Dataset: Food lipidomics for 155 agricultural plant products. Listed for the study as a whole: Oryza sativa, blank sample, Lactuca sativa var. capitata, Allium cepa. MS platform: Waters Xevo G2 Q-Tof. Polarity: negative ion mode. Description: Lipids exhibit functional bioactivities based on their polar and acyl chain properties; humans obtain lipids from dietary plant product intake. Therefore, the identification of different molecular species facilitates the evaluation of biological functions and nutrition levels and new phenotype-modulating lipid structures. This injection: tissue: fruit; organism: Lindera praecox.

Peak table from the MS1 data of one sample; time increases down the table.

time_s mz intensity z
233 841.543 2.1e2 -
233 798.517 1.6e2 -
234 863.682 6.7e2 -
234 999.617 6.6e2 -
234 509.402 4.7e2 -
234 824.440 3.0e2 -
234 133.042 2.6e2 -
236 691.435 5.9e2 -
236 1419.979 4.9e2 -
237 817.523 3.6e2 -
238 448.352 4.1e2 -
240 447.347 6.6e2 -
240 767.549 5.2e2 -
240 673.477 3.6e2 -
240 775.531 3.4e2 -
240 1583.098 3.3e2 -
240 865.703 1.9e2 -
242 833.530 6.0e2 -
242 973.606 4.9e2 1
242 299.203 4.7e2 -
242 862.534 3.9e2 -
242 1382.966 2.3e2 -
242 1425.004 2.0e2 -
243 1435.990 3.6e2 -
243 818.543 3.4e2 -
245 437.400 6.9e2 -
245 1394.957 5.7e2 -
246 843.544 3.9e2 -
246 1481.053 3.7e2 -
246 692.443 3.1e2 -
246 978.615 2.1e2 -
246 1422.968 1.9e2 -
246 142.887 1.6e2 -
247 777.554 5.3e2 -
247 1451.014 4.6e2 1
247 144.880 2.6e2 -
247 1443.024 2.3e2 -
247 1389.910 2.1e2 -
247 320.714 1.7e2 -
247 1438.048 1.6e2 -
247 763.443 1.6e2 -
248 865.689 4.6e2 -
248 1448.026 1.7e2 -
250 279.234 3.1e2 -
250 1398.979 1.9e2 -
250 879.681 1.8e2 -
251 657.445 5.1e2 -
252 1433.026 2.8e2 -
253 858.381 2.0e2 -
254 837.656 2.2e2 -
254 744.537 2.1e2 -
256 1498.068 6.4e2 -
256 1453.009 5.6e2 1
256 768.548 3.6e2 -
256 683.463 1.8e2 -
256 397.372 1.8e2 -
258 1385.986 4.6e2 -
259 756.459 7.0e2 -
259 751.543 6.7e2 -
259 732.446 6.4e2 -
259 1455.046 6.0e2 1
259 846.569 5.5e2 -
259 820.544 3.3e2 -
259 842.538 3.0e2 -
259 707.432 2.9e2 -
259 863.698 2.9e2 -
259 299.198 2.3e2 -
260 793.423 7.2e2 -
260 1371.976 7.0e2 1
260 819.551 6.2e2 -
260 838.563 5.3e2 -
260 1341.928 5.2e2 -
260 1395.969 4.8e2 1
260 1392.919 4.6e2 -
260 842.579 4.2e2 -
260 1400.006 4.2e2 -
260 1389.927 3.7e2 -
260 1426.995 3.7e2 -
260 801.549 2.9e2 -
260 1364.910 2.8e2 -
260 111.011 2.3e2 -
261 322.712 6.5e2 -
261 1429.024 5.2e2 -
261 709.476 3.2e2 -
261 320.711 3.1e2 -
261 735.477 2.7e2 -
261 767.531 2.6e2 -
262 867.657 3.4e2 -
262 870.544 2.2e2 -
262 761.470 2.1e2 -
262 1481.057 1.6e2 -
263 687.493 5.8e2 -
264 786.606 5.7e2 -
264 832.610 5.4e2 -
265 731.430 3.1e2 -
266 683.466 4.3e2 -
266 817.581 4.3e2 -
266 989.633 3.2e2 -
266 485.282 2.3e2 -
266 412.386 2.3e2 -
266 1509.105 1.6e2 -
267 711.900 4.7e2 -
267 299.206 3.6e2 -
267 723.488 2.5e2 -
267 825.569 6.7e2 -
267 1453.030 2.3e2 -
267 821.582 1.6e2 -
269 1579.978 4.1e2 -
269 867.644 3.5e2 -
269 700.494 2.4e2 -
269 993.516 2.3e2 -
270 753.535 6.1e2 1
270 465.438 4.3e2 -
270 941.479 3.8e2 -
270 1431.033 3.5e2 -
270 324.714 1.9e2 -
271 832.596 5.7e2 -
271 841.587 3.1e2 -
271 692.434 2.9e2 -
271 818.572 2.2e2 -
272 756.447 2.8e2 -
274 771.401 4.8e2 -
274 1345.932 4.2e2 -
274 674.474 3.4e2 -
274 685.484 2.5e2 -
274 870.657 2.2e2 -
275 320.711 2.7e2 -
275 962.635 1.7e2 -
275 844.649 6.6e2 -
275 961.615 3.3e2 -
275 1498.098 2.9e2 -
275 1455.013 2.2e2 -
277 838.609 5.7e2 -
277 1391.932 4.7e2 -
277 1473.086 4.0e2 -
277 732.434 2.8e2 -
277 659.483 2.7e2 -
278 864.629 6.8e2 -
278 1369.956 4.6e2 -
278 144.881 3.4e2 -
278 733.589 1.8e2 -
278 758.466 4.2e2 -
278 793.427 3.9e2 -
278 322.716 3.5e2 -
278 299.198 2.8e2 -
278 709.467 2.0e2 -
278 687.489 2.0e2 -
278 645.453 1.9e2 -
279 947.707 2.5e2 -
280 1368.929 6.0e2 -
280 869.669 5.8e2 -
280 769.566 4.6e2 -
280 1393.942 3.4e2 -
280 541.455 3.1e2 -
280 700.478 3.0e2 -
280 770.425 2.3e2 -
281 598.514 5.0e2 -
281 648.462 3.7e2 -
281 723.498 2.7e2 -
281 735.470 2.2e2 -
281 909.630 2.0e2 -
282 674.486 5.6e2 -
282 1390.908 3.9e2 -
282 760.469 3.4e2 -
282 142.883 3.3e2 -
282 814.557 1.9e2 -
282 135.054 1.8e2 -
283 856.606 5.3e2 -
283 771.393 4.8e2 -
283 144.880 2.4e2 -
284 158.976 7.1e2 1
284 1455.057 5.7e2 -
284 870.674 3.7e2 -
284 827.572 1.8e2 -
284 824.554 1.6e2 -
285 1471.073 3.4e2 -
285 101.933 2.6e2 -
285 1447.076 2.1e2 1
285 865.697 2.0e2 -
285 872.672 3.7e2 -
285 647.465 3.2e2 -
285 880.576 2.4e2 -
285 1513.033 2.0e2 1
286 782.619 3.4e2 -
286 685.474 3.0e2 -
286 820.571 2.1e2 -
286 805.563 1.6e2 -
287 322.716 5.6e2 -
287 803.569 3.3e2 -
288 826.557 2.6e2 -
289 899.674 7.0e2 -
289 1513.088 5.6e2 -
289 928.642 5.4e2 -
289 1368.917 4.6e2 -
289 994.497 3.9e2 -
289 299.199 2.8e2 -
291 954.642 2.8e2 -
291 191.021 2.5e2 -
291 324.711 2.2e2 -
293 734.462 6.9e2 -
